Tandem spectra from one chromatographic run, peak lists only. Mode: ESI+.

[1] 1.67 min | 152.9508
+++ (> 30 %):
130.017,148.027,102.022,107.001,120.033
++ (5–30 %):
125.011,108.961,88.991
+ (≤ 5 %):
112.006,84.012,100.025,118.035,129.021,101.025,106.004,119.036,70.980

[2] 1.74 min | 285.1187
+++ (> 30 %):
274.941,246.946,206.966
++ (5–30 %):
110.072,264.957,256.930,188.956,84.960,234.962,228.936
+ (≤ 5 %):
178.971,250.940,156.077,224.976,171.097,285.119,120.981,236.961

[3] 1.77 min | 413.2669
+++ (> 30 %):
317.051,218.983,299.040,413.267,335.062,220.982
++ (5–30 %):
206.966,219.985,281.029,250.939,334.962,234.962,188.956,321.047,269.026,157.878
+ (≤ 5 %):
65.006,98.106

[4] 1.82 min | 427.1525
+++ (> 30 %):
191.077
++ (5–30 %):
223.054,177.061,90.977,207.051,427.153,359.164,314.872
+ (≤ 5 %):
291.040,212.853,93.999

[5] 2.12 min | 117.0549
+++ (> 30 %):
71.069
++ (5–30 %):
70.066,73.029,69.034,99.045
+ (≤ 5 %):
81.034,100.076,57.034,72.082,53.040

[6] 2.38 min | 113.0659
+++ (> 30 %):
70.030,96.009
++ (5–30 %):
95.025

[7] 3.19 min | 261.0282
+++ (> 30 %):
86.097
++ (5–30 %):
193.002,174.991,148.060
+ (≤ 5 %):
69.071,133.850,84.868

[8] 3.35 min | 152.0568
+++ (> 30 %):
152.057
++ (5–30 %):
107.960
+ (≤ 5 %):
106.142,75.907,87.959

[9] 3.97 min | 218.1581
+++ (> 30 %):
72.082,73.085
++ (5–30 %):
218.158,55.055
+ (≤ 5 %):
118.087,172.153,70.066,119.090,56.059,202.975,115.074,145.077

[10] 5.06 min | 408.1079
+++ (> 30 %):
208.003,232.002,290.045
++ (5–30 %):
189.993,180.008,250.013,90.948,203.971,134.974,92.011,149.961,55.935
+ (≤ 5 %):
170.841,85.905,116.964,204.007,234.026,100.986

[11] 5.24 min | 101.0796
+++ (> 30 %):
55.055,59.050
++ (5–30 %):
83.050,101.079
+ (≤ 5 %):
53.040,73.066

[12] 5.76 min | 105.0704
+++ (> 30 %):
105.070
++ (5–30 %):
79.055,103.055,95.050
+ (≤ 5 %):
53.040

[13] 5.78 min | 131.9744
+++ (> 30 %):
86.097
++ (5–30 %):
122.019,90.904,99.004
+ (≤ 5 %):
90.948,69.071,131.974,62.930,126.924,108.959,113.964,72.938,92.014,59.004,125.961,86.061,90.899,79.032

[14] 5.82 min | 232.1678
+++ (> 30 %):
72.082,73.085,86.097,87.100
++ (5–30 %):
133.106,186.169,55.055
+ (≤ 5 %):
132.102,56.059,118.087,119.090,214.163

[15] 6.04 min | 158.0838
+++ (> 30 %):
125.003,130.065
++ (5–30 %):
97.008,158.083,106.992
+ (≤ 5 %):
112.076,74.069

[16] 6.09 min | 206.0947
+++ (> 30 %):
189.074,147.063
++ (5–30 %):
146.060,145.084,160.095,119.069
+ (≤ 5 %):
133.084,171.063,188.071,118.066,144.080,131.069

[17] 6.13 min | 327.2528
+++ (> 30 %):
57.071,327.251,127.112
++ (5–30 %):
70.066,214.127,213.124,109.101,218.101,151.130,229.862,77.961,68.977
+ (≤ 5 %):
50.060

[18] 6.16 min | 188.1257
+++ (> 30 %):
146.060
++ (5–30 %):
118.065,144.081,170.060
+ (≤ 5 %):
143.073,142.065,117.070,188.126,160.076

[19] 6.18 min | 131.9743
+++ (> 30 %):
86.097
++ (5–30 %):
117.058,90.904
+ (≤ 5 %):
69.071,122.019,92.011,121.966,115.054,97.009,72.938,75.926,75.100

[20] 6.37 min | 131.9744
+++ (> 30 %):
86.097
++ (5–30 %):
90.904,122.019,62.930
+ (≤ 5 %):
99.004,108.914,121.966,113.964,69.071,90.948,125.961,126.925

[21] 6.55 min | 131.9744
+++ (> 30 %):
86.097
++ (5–30 %):
122.019,90.904,99.004,121.967
+ (≤ 5 %):
126.925,90.948,62.930,107.951,72.082,69.071,72.938,117.996

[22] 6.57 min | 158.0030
+++ (> 30 %):
125.003,97.008
++ (5–30 %):
106.992
+ (≤ 5 %):
82.951,78.998,112.075,53.897,94.105,94.112

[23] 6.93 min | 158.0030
+++ (> 30 %):
125.003,97.008
++ (5–30 %):
106.992
+ (≤ 5 %):
125.834,145.051,144.030,75.884,51.948

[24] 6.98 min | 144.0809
+++ (> 30 %):
144.081
++ (5–30 %):
116.972,98.061,117.980
+ (≤ 5 %):
55.055,106.042,98.105,55.944,79.928,50.033

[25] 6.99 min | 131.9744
+++ (> 30 %):
86.097
++ (5–30 %):
90.904,121.967,126.925
+ (≤ 5 %):
90.948,113.965,126.961,69.071,97.010,72.082,104.050,131.975,72.938,105.951,99.004,112.993,62.930,59.012

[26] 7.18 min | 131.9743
+++ (> 30 %):
86.097,122.019
++ (5–30 %):
99.004,90.904,97.010,62.930,90.948,88.005,125.962
+ (≤ 5 %):
121.967,106.015,117.960,87.074,90.899

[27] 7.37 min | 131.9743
+++ (> 30 %):
86.097
++ (5–30 %):
90.904,122.019,121.967
+ (≤ 5 %):
72.082,97.010,126.925,62.930,108.959,69.071,72.938,60.982

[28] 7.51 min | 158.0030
+++ (> 30 %):
125.003,97.008
++ (5–30 %):
106.992
+ (≤ 5 %):
103.097,78.998,93.934,74.938

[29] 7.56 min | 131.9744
+++ (> 30 %):
86.097
++ (5–30 %):
90.904,122.020,97.010,98.008
+ (≤ 5 %):
108.914,121.967,131.974,88.005,126.925,69.071,99.004,72.938,62.930,90.949,90.909,125.036,56.971

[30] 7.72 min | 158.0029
+++ (> 30 %):
125.003
++ (5–30 %):
97.008,106.992
+ (≤ 5 %):
130.065,75.890,97.047

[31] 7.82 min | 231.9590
+++ (> 30 %):
152.991,88.040
++ (5–30 %):
89.048,106.986,151.983,74.025,142.912,78.968,145.130
+ (≤ 5 %):
74.097

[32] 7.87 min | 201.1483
+++ (> 30 %):
131.974,113.964,131.987,72.938,90.948,55.935,57.071,108.958
++ (5–30 %):
201.149,196.003,113.977,86.097,123.946,177.992,105.935,127.112,125.962,151.977

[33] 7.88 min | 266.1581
+++ (> 30 %):
72.082,73.085
++ (5–30 %):
167.090,55.055,121.084,266.158,120.081
+ (≤ 5 %):
75.908,131.913,68.003,59.915

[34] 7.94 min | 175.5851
+++ (> 30 %):
98.097,130.065,138.022,153.084,139.069,171.091,92.926

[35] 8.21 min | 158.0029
+++ (> 30 %):
125.003,97.008
++ (5–30 %):
106.992
+ (≤ 5 %):
138.862

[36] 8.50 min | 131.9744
+++ (> 30 %):
86.097
++ (5–30 %):
90.904,122.019,121.966,97.010,126.925
+ (≤ 5 %):
99.004,113.964,131.975,108.914,115.964,88.005

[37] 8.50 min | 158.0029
+++ (> 30 %):
125.003,97.008
++ (5–30 %):
106.993
+ (≤ 5 %):
75.912,115.860,54.950

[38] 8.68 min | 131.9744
+++ (> 30 %):
86.097
++ (5–30 %):
122.019,90.904,97.010,88.005,99.004,98.008,62.930,121.967
+ (≤ 5 %):
126.925,75.909,106.015,108.959,69.071,90.948,89.003

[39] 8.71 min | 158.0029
+++ (> 30 %):
125.003
++ (5–30 %):
97.008,106.992
+ (≤ 5 %):
78.998,106.856,104.021,75.909,99.886

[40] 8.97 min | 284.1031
+++ (> 30 %):
267.100,284.103
++ (5–30 %):
223.110
+ (≤ 5 %):
131.060,53.986

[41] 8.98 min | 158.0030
+++ (> 30 %):
125.003,97.008
++ (5–30 %):
112.076,106.992
+ (≤ 5 %):
75.967,102.109,71.931

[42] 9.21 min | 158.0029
+++ (> 30 %):
125.003,97.008
++ (5–30 %):
106.993
+ (≤ 5 %):
75.911,118.908,72.002

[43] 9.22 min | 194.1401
+++ (> 30 %):
194.140
++ (5–30 %):
135.044,188.925,167.968,149.060,75.911,58.066
+ (≤ 5 %):
63.983,92.011,75.890,103.893,85.106

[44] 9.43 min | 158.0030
+++ (> 30 %):
125.003
++ (5–30 %):
97.008,106.992
+ (≤ 5 %):
92.012,75.910,100.091

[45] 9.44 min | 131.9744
+++ (> 30 %):
86.097
++ (5–30 %):
90.904,97.010,122.019,99.004,88.005,62.930
+ (≤ 5 %):
98.008,121.966,113.964,108.914,90.863,75.907,126.962

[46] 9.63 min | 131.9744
+++ (> 30 %):
86.097
++ (5–30 %):
90.904,122.019,97.010,99.003
+ (≤ 5 %):
121.966,62.930,126.925,108.914,98.008,113.964,72.938,69.071,84.987

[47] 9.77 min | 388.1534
+++ (> 30 %):
176.082,388.152,148.051
++ (5–30 %):
162.967,148.086,77.920,55.005

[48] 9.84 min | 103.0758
+++ (> 30 %):
59.050
++ (5–30 %):
103.076,60.045
+ (≤ 5 %):
68.033,61.040

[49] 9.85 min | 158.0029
+++ (> 30 %):
125.003,97.008
++ (5–30 %):
106.992
+ (≤ 5 %):
130.066,78.998

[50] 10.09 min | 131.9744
+++ (> 30 %):
86.097
++ (5–30 %):
90.904,122.019,99.004,97.009
+ (≤ 5 %):
108.914,62.930,72.938,126.924,92.012,121.966,98.008,86.925,91.885,55.935,73.057

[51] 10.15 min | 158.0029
+++ (> 30 %):
125.003,97.008
++ (5–30 %):
106.992
+ (≤ 5 %):
158.003,70.074,75.890,69.071

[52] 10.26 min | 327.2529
+++ (> 30 %):
57.071,327.252
++ (5–30 %):
127.112,109.102,170.843,92.011,97.042
+ (≤ 5 %):
66.931

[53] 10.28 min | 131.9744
+++ (> 30 %):
86.097
++ (5–30 %):
90.904,126.924,122.020,62.930,90.948,108.914
+ (≤ 5 %):
131.973,75.910,69.071,121.966,125.961

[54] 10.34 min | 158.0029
+++ (> 30 %):
125.003,97.008
++ (5–30 %):
106.992
+ (≤ 5 %):
130.065,139.113,108.933,62.062

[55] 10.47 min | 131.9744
+++ (> 30 %):
86.097
++ (5–30 %):
90.904,121.966,122.020,108.914,62.930
+ (≤ 5 %):
113.964,126.924,108.959

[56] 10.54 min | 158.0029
+++ (> 30 %):
125.003,97.008
++ (5–30 %):
106.993
+ (≤ 5 %):
92.010,98.061,100.070,129.980

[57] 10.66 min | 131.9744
+++ (> 30 %):
86.097,90.904
++ (5–30 %):
122.020,108.914,121.966,126.925,62.930,72.938,92.013
+ (≤ 5 %):
75.908,113.965,105.031,75.947

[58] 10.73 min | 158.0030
+++ (> 30 %):
125.003,97.008
++ (5–30 %):
106.992
+ (≤ 5 %):
84.090,86.097,78.998

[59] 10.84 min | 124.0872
+++ (> 30 %):
124.087
++ (5–30 %):
55.935

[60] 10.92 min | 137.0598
+++ (> 30 %):
137.060
++ (5–30 %):
122.037

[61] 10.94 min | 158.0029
+++ (> 30 %):
125.003,97.008
++ (5–30 %):
106.992
+ (≤ 5 %):
112.047,152.057

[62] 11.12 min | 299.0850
+++ (> 30 %):
299.085,255.095
++ (5–30 %):
213.048,92.012,170.847,211.123,87.872,235.760,75.892
+ (≤ 5 %):
155.188,68.100

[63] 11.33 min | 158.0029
+++ (> 30 %):
125.003,97.008
++ (5–30 %):
106.992
+ (≤ 5 %):
61.045,75.909,65.931,53.077

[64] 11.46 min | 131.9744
+++ (> 30 %):
86.097
++ (5–30 %):
90.904,122.020,121.966,126.924,97.010,108.914,62.930,125.961,99.004,75.907
+ (≤ 5 %):
72.081,90.948,98.008,78.076,98.001,108.959,65.050

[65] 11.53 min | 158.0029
+++ (> 30 %):
125.003,97.008
++ (5–30 %):
106.992
+ (≤ 5 %):
158.003,133.028,56.950,65.019

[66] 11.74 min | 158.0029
+++ (> 30 %):
125.003,97.008
++ (5–30 %):
106.992
+ (≤ 5 %):
75.908,78.997,88.063

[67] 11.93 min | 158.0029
+++ (> 30 %):
125.003
++ (5–30 %):
97.008,106.992
+ (≤ 5 %):
78.998,75.910,58.930,57.056

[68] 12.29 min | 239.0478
+++ (> 30 %):
216.032,166.069,195.096,193.017,167.064,113.964
++ (5–30 %):
162.115,172.952,161.108,90.949,198.021,75.910,131.975,190.964,77.026

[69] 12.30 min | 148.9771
+++ (> 30 %):
121.029
++ (5–30 %):
65.039,102.124,135.054,131.033

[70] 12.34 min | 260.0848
+++ (> 30 %):
213.084,179.123
++ (5–30 %):
260.085,87.075,216.084,214.092,178.116,129.033,86.097,142.185,86.951
+ (≤ 5 %):
60.075

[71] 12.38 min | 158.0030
+++ (> 30 %):
125.003,97.008
++ (5–30 %):
106.992
+ (≤ 5 %):
78.998,56.931,62.951

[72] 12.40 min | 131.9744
+++ (> 30 %):
86.097
++ (5–30 %):
90.904,62.930,108.914,121.966,122.020,126.925,97.010
+ (≤ 5 %):
72.938,126.962,69.070,51.978

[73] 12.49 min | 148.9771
+++ (> 30 %):
121.029
++ (5–30 %):
107.049,148.977,75.907,56.940,50.060

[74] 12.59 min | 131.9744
+++ (> 30 %):
86.097,90.904
++ (5–30 %):
122.020,121.967,97.010,126.925,62.930,99.004
+ (≤ 5 %):
91.109,58.090

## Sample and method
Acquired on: Q Exactive
Sample: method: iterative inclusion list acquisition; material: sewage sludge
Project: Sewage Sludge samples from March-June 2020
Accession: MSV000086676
